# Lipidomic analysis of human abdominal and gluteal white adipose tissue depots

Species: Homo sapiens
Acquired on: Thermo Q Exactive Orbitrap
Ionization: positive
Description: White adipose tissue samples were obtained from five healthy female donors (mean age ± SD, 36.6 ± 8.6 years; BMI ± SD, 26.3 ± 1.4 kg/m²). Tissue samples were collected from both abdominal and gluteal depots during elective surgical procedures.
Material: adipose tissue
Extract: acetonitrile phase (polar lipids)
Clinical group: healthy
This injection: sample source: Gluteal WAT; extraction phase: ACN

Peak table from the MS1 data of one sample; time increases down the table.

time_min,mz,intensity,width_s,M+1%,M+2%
23.10,497.8324,5.3e4,61,-,-
23.10,767.7859,5.1e4,93,-,-
23.10,300.2176,5.0e4,53,-,-
23.14,448.3516,5.8e4,179,-,-
23.14,307.1905,5.3e4,158,-,-
23.14,886.7696,5.1e4,59,-,-
23.14,461.3283,4.8e4,27,-,-
23.14,263.1649,4.3e4,27,-,-
23.14,650.8513,4.1e4,37,-,-
23.19,820.7796,5.6e4,29,-,-
23.19,312.2534,4.4e4,29,-,-
23.19,255.9787,4.3e4,21,-,-
23.23,964.7861,6.6e4,312,-,-
23.23,670.5639,4.9e4,61,-,-
23.23,299.1476,4.7e4,24,-,-
23.23,281.2119,4.6e4,37,-,-
23.23,464.9126,4.5e4,16,-,-
23.28,852.8025,2.4e5,21,53,24
23.28,857.7586,1.7e5,19,57,-
23.28,402.3588,4.4e4,24,-,-
23.28,271.1159,4.3e4,32,-,-
23.32,532.8830,5.1e4,184,-,-
23.32,272.2228,4.9e4,32,-,-
23.32,600.8681,4.6e4,21,-,-
23.32,341.2689,4.3e4,19,-,-
23.37,415.1068,5.2e4,115,-,-
23.37,675.4166,4.6e4,24,-,-
23.41,582.8638,5.8e4,286,-,-
23.41,409.3730,4.9e4,30,-,-
23.41,672.7790,4.7e4,37,-,-
23.41,453.1671,4.4e4,56,-,-
23.41,833.2431,4.3e4,16,-,-
23.41,550.4179,4.2e4,19,-,-
23.46,593.4437,4.9e4,30,-,-
23.46,414.1843,4.5e4,24,-,-
23.46,261.1492,4.5e4,24,-,-
23.46,342.2645,4.5e4,13,-,-
23.46,326.3425,4.3e4,67,-,-
23.50,341.2329,4.6e4,13,-,-
23.50,481.2854,4.6e4,27,-,-
23.50,396.9080,4.3e4,29,-,-
23.55,417.3022,4.3e4,19,-,-
23.59,571.4295,5.9e4,21,-,-
23.59,699.5979,5.4e4,72,-,-
23.59,270.2150,5.1e4,91,-,-
23.59,879.7486,4.8e4,30,-,-
23.59,502.4114,4.5e4,32,-,-
23.59,894.8105,4.4e4,43,-,-
23.59,271.1161,4.3e4,45,-,-
23.64,416.3549,5.5e4,117,-,-
23.64,565.8201,5.4e4,53,-,-
23.64,372.1368,5.3e4,93,-,-
23.64,626.5375,4.6e4,59,-,-
23.64,436.8734,4.3e4,24,-,-
23.68,504.3214,5.7e4,213,-,-
23.68,336.2389,4.8e4,75,-,-
23.72,937.8216,5.8e4,11,-,-
23.72,820.7802,5.0e4,29,-,-
23.72,729.5211,5.0e4,40,-,-
23.77,325.2007,4.9e4,35,-,-
23.77,288.9561,4.4e4,27,-,-
23.77,311.2951,4.2e4,16,-,-
23.81,846.4863,4.7e4,40,-,-
23.81,267.2326,4.6e4,27,-,-
23.81,629.0987,4.3e4,13,-,-
23.81,874.5182,4.1e4,21,-,-
23.81,478.9286,4.1e4,21,-,-
23.90,476.3075,4.3e4,29,-,-
23.90,344.2996,4.2e4,59,-,-
23.90,633.8073,4.1e4,40,-,-
23.90,815.7058,3.8e4,27,-,-
23.99,906.8516,1.2e5,11,-,-
23.99,911.8064,1.1e5,13,-,-
23.99,625.8518,5.0e4,53,-,-
23.99,803.5448,4.7e4,27,-,-
23.99,418.3499,4.2e4,27,-,-
23.99,923.8150,4.2e4,29,-,-
23.99,672.7788,4.0e4,19,-,-
24.03,516.3916,4.4e4,37,-,-
24.03,357.2043,4.1e4,21,-,-
24.12,643.8365,6.0e4,240,-,-
24.12,476.3310,5.3e4,27,-,-
24.12,627.2378,4.6e4,37,-,-
24.17,703.8688,4.8e4,32,-,-
24.21,575.1263,5.8e4,27,-,-
24.21,585.4780,5.2e4,32,-,-
24.21,481.2852,5.0e4,35,-,-
24.30,770.8527,2.3e5,673,-,-
24.30,885.7908,6.3e4,11,-,-
24.30,319.2254,4.9e4,93,-,-
24.30,862.7520,4.4e4,40,-,-
24.34,567.8937,9.4e4,537,-,-
24.34,880.8323,8.3e4,19,-,-
24.34,638.3102,5.7e4,211,-,-
24.34,270.2149,5.1e4,53,-,-
24.34,291.8722,4.7e4,27,-,-
24.34,312.2536,4.7e4,45,-,-
24.34,675.4159,4.6e4,27,-,-
24.34,810.7194,4.0e4,27,-,-
24.34,413.2384,3.8e4,24,-,-
24.39,326.3426,4.7e4,21,-,-
24.43,531.4092,5.0e4,83,-,-
24.43,833.2432,4.9e4,75,-,-
24.43,311.2953,4.2e4,29,-,-
24.43,674.7761,4.1e4,45,-,-
24.43,476.3082,4.0e4,16,-,-
24.48,439.3160,5.3e4,21,-,-
24.48,711.8239,5.0e4,29,-,-
24.48,610.9166,4.5e4,19,-,-
24.48,298.2027,4.0e4,13,-,-
24.57,629.5558,6.2e4,221,-,-
24.57,409.3732,4.4e4,21,-,-
24.61,542.9292,6.2e4,283,-,-
24.61,272.9449,5.2e4,37,-,-
24.61,300.2177,4.5e4,35,-,-
24.61,281.2119,4.5e4,13,-,-
24.61,357.2044,4.5e4,59,-,-
24.61,267.2326,4.4e4,27,-,-
24.61,261.1493,4.3e4,37,-,-
24.61,347.3165,4.3e4,35,-,-
24.61,820.7400,4.2e4,24,-,-
24.66,341.2330,5.8e4,59,-,-
24.66,797.7438,5.3e4,29,-,-
24.66,269.1371,4.8e4,40,-,-
24.66,409.2728,4.3e4,96,-,-
24.66,810.7504,3.7e4,22,-,-
24.70,299.1477,5.2e4,40,-,-
24.70,679.3681,4.7e4,64,-,-
24.70,325.2375,4.2e4,30,-,-
24.79,635.8810,6.8e4,390,-,-
24.79,402.3587,5.1e4,91,-,-
24.84,260.9496,5.3e4,112,-,-
24.84,879.8220,5.1e4,16,-,-
24.88,408.9185,5.3e4,120,-,-
24.88,326.3425,5.2e4,35,-,-
24.88,417.3019,4.8e4,19,-,-
24.92,537.1679,5.7e4,131,-,-
24.92,476.3080,4.3e4,13,-,-
25.01,341.0945,5.4e4,173,-,-
25.01,675.4157,4.8e4,21,-,-
25.06,271.1159,5.4e4,40,-,-
25.06,392.9377,5.3e4,197,-,-
25.06,852.7311,5.1e4,64,-,-
25.10,286.9079,4.9e4,141,-,-
25.10,500.9069,4.5e4,77,-,-
25.10,575.1268,4.3e4,42,-,-
25.10,376.3070,4.1e4,13,-,-
25.15,557.8647,6.2e4,259,-,-
25.15,255.1961,5.7e4,227,-,-
25.15,372.1365,5.0e4,42,-,-
25.15,654.5687,4.5e4,45,-,-
25.15,532.8830,4.4e4,29,-,-
25.19,457.2760,5.7e4,197,-,-
25.19,329.3615,5.3e4,120,-,-
25.19,263.1648,4.6e4,128,-,-
25.23,838.8400,1.7e5,569,-,-
25.23,626.5373,5.5e4,27,-,-
25.23,888.7669,5.4e4,83,-,-
25.23,537.1677,4.8e4,32,-,-
25.23,894.8115,4.6e4,37,-,-
25.28,528.9136,6.0e4,315,-,-
25.28,767.7852,5.6e4,53,-,-
25.28,291.8722,4.8e4,40,-,-
25.28,461.3282,4.6e4,37,-,-
25.32,391.3421,6.1e4,59,-,-
25.32,396.9078,4.6e4,21,-,-
25.37,837.7373,4.3e4,35,-,-
25.41,353.2305,4.2e4,19,-,-
25.41,699.5974,4.0e4,11,-,-
25.46,358.1513,6.0e4,83,-,-
25.46,271.1160,4.9e4,29,-,-
25.50,762.8215,8.8e4,480,-,-
25.50,369.4295,5.0e4,139,-,-
25.50,409.3730,4.7e4,29,-,-
25.54,352.9846,5.7e4,171,-,-
25.54,625.8516,5.6e4,83,-,-
25.54,670.5634,4.9e4,120,-,-
25.54,281.2118,4.8e4,35,-,-
25.59,830.8086,6.6e4,203,-,-
25.59,306.2433,5.7e4,301,-,-
25.59,672.7790,4.8e4,93,-,-
25.63,300.2176,5.0e4,32,-,-
25.63,312.2534,4.0e4,19,-,-
25.68,270.3163,5.2e4,152,-,-
25.68,413.2384,4.3e4,43,-,-
25.68,460.2935,4.1e4,16,-,-
25.72,478.9284,5.6e4,50,-,-
25.72,298.2462,5.2e4,21,-,-
25.72,264.9290,5.0e4,29,-,-
25.72,548.3478,4.9e4,37,-,-
25.77,473.3255,7.8e4,72,-,-
25.77,464.9126,5.4e4,181,-,-
25.77,684.6144,5.1e4,16,-,-
25.77,415.2124,4.5e4,27,-,-
25.77,327.2022,4.0e4,19,-,-
25.81,426.2191,6.0e4,221,-,-
25.81,450.8968,5.8e4,248,-,-
25.81,913.7859,5.3e4,21,-,-
25.81,357.2045,5.1e4,40,-,-
25.81,272.2227,4.7e4,24,-,-
25.81,894.8117,4.6e4,27,-,-
25.81,325.2006,4.5e4,35,-,-
25.81,409.2727,4.4e4,24,-,-
25.81,368.8722,4.0e4,16,-,-
25.85,849.7750,5.3e4,35,-,-
25.85,415.1067,5.2e4,45,-,-
25.85,325.2377,4.2e4,16,-,-
25.90,432.9194,7.9e4,373,-,-
25.90,886.7681,6.0e4,115,-,-
25.90,833.2431,4.9e4,40,-,-
25.94,879.8212,5.1e4,35,-,-
25.94,601.5242,4.6e4,21,-,-
25.94,879.7473,4.3e4,40,-,-
25.99,303.2902,5.9e4,176,-,-
25.99,436.8592,5.2e4,90,-,-
26.03,299.1476,5.3e4,72,-,-
26.03,288.9227,4.8e4,21,-,-
26.03,418.3497,4.6e4,120,-,-
26.08,772.5435,5.1e4,32,-,-
26.12,852.7306,5.5e4,42,-,-
26.12,810.7192,5.1e4,72,-,-
26.12,454.8665,4.7e4,24,-,-
26.12,405.2643,4.3e4,19,-,-
26.16,974.8152,6.2e4,344,-,-
26.16,679.3679,4.3e4,19,-,-
26.21,270.2149,5.5e4,157,-,-
26.21,475.4157,5.1e4,21,-,-
26.21,301.2937,4.3e4,24,-,-
26.21,874.5177,4.1e4,16,-,-
26.25,845.8015,7.2e4,633,-,-
26.25,532.8829,5.4e4,27,-,-
26.25,402.3585,5.2e4,109,-,-
26.25,913.7875,4.8e4,16,-,-
26.25,305.1733,4.3e4,69,-,-
26.30,413.2385,4.1e4,27,-,-
26.30,298.2026,4.0e4,11,-,-
26.34,626.5374,6.0e4,72,-,-
26.34,476.9055,4.8e4,27,-,-
26.34,703.8687,4.8e4,16,-,-
26.34,312.2537,3.8e4,16,-,-
26.39,684.6144,4.3e4,21,-,-
26.43,271.1159,5.1e4,48,-,-
26.43,307.1904,4.9e4,80,-,-
26.48,701.7950,5.3e4,37,-,-
26.48,476.3084,4.1e4,19,-,-
26.56,670.5636,5.4e4,80,-,-
26.56,803.5455,4.9e4,27,-,-
26.56,344.2995,4.8e4,24,-,-
26.56,546.9159,4.4e4,24,-,-
26.66,341.2331,5.3e4,37,-,-
26.66,833.2428,5.1e4,122,-,-
26.66,746.5645,4.1e4,26,-,-
26.70,357.2043,5.0e4,56,-,-
26.70,281.2118,4.8e4,42,-,-
26.74,593.5996,7.0e4,519,-,-
26.74,862.7514,6.6e4,64,-,-
26.79,422.3273,1.4e5,260,-,-
26.79,450.3588,7.5e4,242,-,-
26.79,481.2852,5.6e4,88,-,-
26.79,794.7246,5.5e4,167,-,-
26.79,263.1648,5.0e4,45,-,-
26.79,274.1889,4.8e4,40,-,-
26.79,532.3862,4.7e4,16,-,-
26.83,654.5689,6.4e4,112,-,-
26.83,852.7310,4.3e4,37,-,-
26.92,774.2749,6.0e4,183,-,-
26.92,460.2936,5.8e4,175,-,-
26.92,853.7313,5.1e4,24,-,-
26.92,347.3163,5.0e4,16,-,-
26.97,648.4640,8.5e4,390,-,-
26.97,566.5715,6.0e4,210,-,-
26.97,476.3308,5.5e4,120,-,-
26.97,768.7079,4.4e4,32,-,-
26.97,325.2378,4.3e4,19,-,-
27.01,396.3679,2.1e5,801,-,-
27.01,311.2952,4.9e4,53,-,-
27.01,697.3648,4.5e4,24,-,-
27.05,274.8819,9.4e4,374,-,-
27.05,409.3731,6.2e4,202,-,-
27.05,298.2464,4.9e4,58,-,-
27.05,332.9999,4.9e4,29,-,-
27.05,742.7637,4.7e4,16,-,-
27.10,282.2798,7.4e4,689,-,-
27.10,550.5117,6.2e4,133,-,-
27.10,548.3475,5.0e4,45,-,-
27.14,301.9010,9.1e4,1080,-,-
27.14,353.2307,4.6e4,32,-,-
27.14,383.3164,4.2e4,16,-,-
27.19,314.1475,2.4e5,737,-,-
27.23,372.3201,2.4e5,620,-,-
27.23,894.8122,5.2e4,66,-,-
27.23,761.2220,5.0e4,130,-,-
27.27,475.4157,7.7e4,324,-,-
27.27,291.8722,6.9e4,199,-,-
27.27,699.5979,6.0e4,167,-,-
27.27,613.1845,5.2e4,144,-,-
27.27,855.7429,5.2e4,40,-,-
27.27,684.6143,4.5e4,37,-,-
27.32,419.2480,2.6e5,807,-,-
27.32,288.9559,1.0e5,358,-,-
27.32,550.2190,9.5e4,396,-,-
27.32,276.8790,6.2e4,167,-,-
27.32,338.3425,5.2e4,42,-,-
27.32,416.3747,4.2e4,21,-,-
27.36,880.7627,8.2e4,466,-,-
27.36,454.8666,5.8e4,61,-,-
27.36,272.2227,4.7e4,45,-,-
27.41,293.1966,1.4e5,1749,-,-
27.41,906.7774,5.5e4,29,-,-
27.41,879.7479,5.5e4,34,-,-
27.41,414.8507,5.5e4,74,-,-
27.41,485.8065,5.4e4,48,-,-
27.41,329.3615,5.4e4,143,-,-
27.41,908.7920,4.8e4,34,-,-
27.45,549.5085,2.7e5,396,-,-
27.45,257.1906,1.2e5,484,-,-
27.45,364.3429,1.1e5,1277,-,-
27.45,606.7883,1.1e5,356,-,-
27.45,359.8596,8.5e4,361,-,-
27.45,638.3102,7.2e4,422,-,-
27.45,849.7748,6.8e4,125,-,-
27.45,797.7434,5.9e4,88,-,-
27.45,266.8502,5.7e4,77,-,-
27.45,347.3163,4.9e4,50,-,-
27.45,349.2372,4.8e4,21,-,-
27.45,626.5371,4.7e4,34,-,-
27.45,481.2851,4.6e4,26,-,-
27.45,852.7321,4.6e4,21,-,-
27.50,495.8351,1.2e5,548,-,-
27.50,698.5942,6.3e4,316,-,-
27.50,261.1492,6.3e4,250,-,-
27.50,281.8433,4.7e4,72,-,-
27.50,891.7859,4.4e4,27,-,-
27.50,383.3165,4.2e4,24,-,-
27.54,411.1731,1.5e5,622,-,-
27.54,810.7195,6.0e4,56,-,-
27.54,329.1599,5.7e4,199,-,-
27.54,264.8531,5.4e4,130,-,-
27.54,256.8214,5.4e4,27,-,-
27.54,389.2694,5.3e4,90,-,-
27.54,317.3057,5.2e4,58,-,-
27.54,298.2027,4.8e4,66,-,-
27.54,596.7595,4.3e4,19,-,-
27.58,420.3199,1.6e5,430,-,-
27.58,275.2588,1.6e5,799,-,-
27.58,319.2850,1.0e5,1258,-,-
27.58,291.1950,6.6e4,440,-,-
27.58,408.9178,5.3e4,26,-,-
27.58,274.1890,4.8e4,21,-,-
27.58,528.7717,4.7e4,21,-,-
27.58,404.2378,4.6e4,21,-,-
27.58,344.2995,4.6e4,19,-,-
27.63,268.1995,9.1e4,1118,-,-
27.63,370.2958,6.0e4,527,-,-
27.63,293.8692,5.4e4,80,-,-
27.63,464.8954,5.3e4,45,-,-
27.63,404.8224,4.8e4,48,-,-
27.67,585.4779,6.6e4,197,-,-
27.67,415.1067,6.2e4,101,-,-
27.67,381.3417,5.7e4,53,-,-
27.67,332.9999,4.8e4,64,-,-
27.67,456.3182,4.6e4,26,-,-
27.72,334.8375,6.9e4,114,-,-
27.76,553.1987,5.4e4,19,-,-
27.76,687.4441,5.4e4,16,-,-
27.76,419.8154,5.1e4,82,-,-
27.76,518.3702,4.6e4,53,-,-
27.80,361.8566,6.1e4,85,-,-
27.80,283.1530,6.1e4,29,-,-
27.80,417.8185,5.6e4,87,-,-
27.80,281.2117,4.2e4,13,-,-
27.85,432.3329,6.7e4,574,-,-
27.85,341.2688,4.3e4,24,-,-
27.89,429.8444,9.3e4,404,-,-
27.89,330.2644,5.3e4,154,-,-
27.89,481.2853,4.5e4,13,-,-
27.94,277.1289,1.6e5,785,-,-
27.94,427.8475,1.5e5,641,-,-
27.94,311.1274,7.4e4,385,-,-
27.94,263.2376,7.4e4,1078,-,-
27.94,531.4094,5.3e4,146,-,-
27.94,317.1367,4.9e4,19,-,-
27.94,874.5177,4.9e4,26,-,-
27.98,263.0821,9.2e4,412,-,-
27.98,559.5186,5.6e4,29,-,-
28.03,403.2337,2.0e5,1062,-,-
28.03,299.2223,6.8e4,660,-,-
28.03,336.2388,6.2e4,215,-,-
28.03,304.2491,4.9e4,135,-,-
28.07,369.8886,2.0e5,1091,-,-
28.07,402.8253,1.5e5,372,-,-
28.07,332.8405,7.0e4,151,-,-
28.11,532.3859,5.1e4,19,-,-
28.11,660.2916,5.1e4,29,-,-
28.11,413.2384,4.8e4,34,-,-
28.11,891.7865,4.8e4,21,-,-
28.11,415.2121,4.5e4,53,-,-
28.20,468.8161,1.3e5,358,-,-
28.20,313.0978,9.6e4,396,-,-
28.20,392.7963,5.9e4,87,-,-
